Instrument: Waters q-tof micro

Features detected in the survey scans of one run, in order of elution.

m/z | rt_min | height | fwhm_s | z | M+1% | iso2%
1142.400 | 5.14 | 1.4e3 | 1 | - | - | -
718.554 | 5.15 | 1.0e4 | 2 | - | - | -
805.582 | 5.15 | 3.1e3 | 3 | - | - | -
837.570 | 5.15 | 2.7e3 | 2 | - | - | -
729.584 | 5.15 | 2.1e3 | 2 | - | - | -
719.591 | 5.15 | 1.8e3 | 1 | - | - | -
811.571 | 5.15 | 1.6e3 | 2 | - | - | -
846.628 | 5.15 | 1.4e3 | 2 | - | - | -
661.552 | 5.15 | 2.7e3 | 1 | - | - | -
848.641 | 5.15 | 2.2e3 | 2 | - | - | -
804.660 | 5.15 | 1.9e3 | 1 | - | - | -
803.620 | 5.15 | 1.7e3 | 2 | - | - | -
804.590 | 5.16 | 9.6e3 | 4 | 1 | 48 | -
629.550 | 5.16 | 8.8e3 | 3 | 1 | 39 | -
718.536 | 5.16 | 5.6e3 | 5 | - | - | -
746.526 | 5.16 | 2.3e3 | 2 | - | - | -
836.603 | 5.16 | 2.0e3 | 2 | - | - | -
603.533 | 5.16 | 1.6e3 | 2 | - | - | -
510.296 | 5.16 | 1.5e3 | 2 | - | - | -
817.571 | 5.16 | 1.4e3 | 2 | - | - | -
637.553 | 5.16 | 3.3e3 | 2 | - | - | -
842.632 | 5.16 | 2.2e3 | 2 | - | - | -
852.663 | 5.16 | 2.0e3 | 1 | - | - | -
789.553 | 5.16 | 1.4e3 | 4 | - | - | -
800.549 | 5.16 | 8.1e3 | 2 | 1 | 59 | 28
810.601 | 5.16 | 4.9e3 | 1 | - | - | -
718.570 | 5.16 | 4.3e3 | 3 | - | - | -
876.590 | 5.16 | 3.8e3 | 2 | 1 | 51 | 23
387.289 | 5.16 | 1.6e3 | 2 | - | - | -
823.625 | 5.17 | 7.5e3 | 3 | - | - | -
808.582 | 5.17 | 5.6e3 | 2 | 1 | 69 | -
643.530 | 5.17 | 3.6e3 | 3 | 1 | 48 | -
820.620 | 5.17 | 2.8e3 | 1 | - | - | -
617.541 | 5.17 | 1.8e3 | 1 | - | - | -
686.571 | 5.17 | 3.9e3 | 3 | 1 | 44 | 24
392.292 | 5.17 | 7.7e3 | 2 | 1 | 22 | -
484.282 | 5.17 | 4.6e3 | 2 | 1 | 28 | -
762.530 | 5.17 | 3.2e3 | 3 | - | - | -
788.541 | 5.17 | 2.1e3 | 8 | - | - | -
618.516 | 5.17 | 1.8e3 | 1 | - | - | -
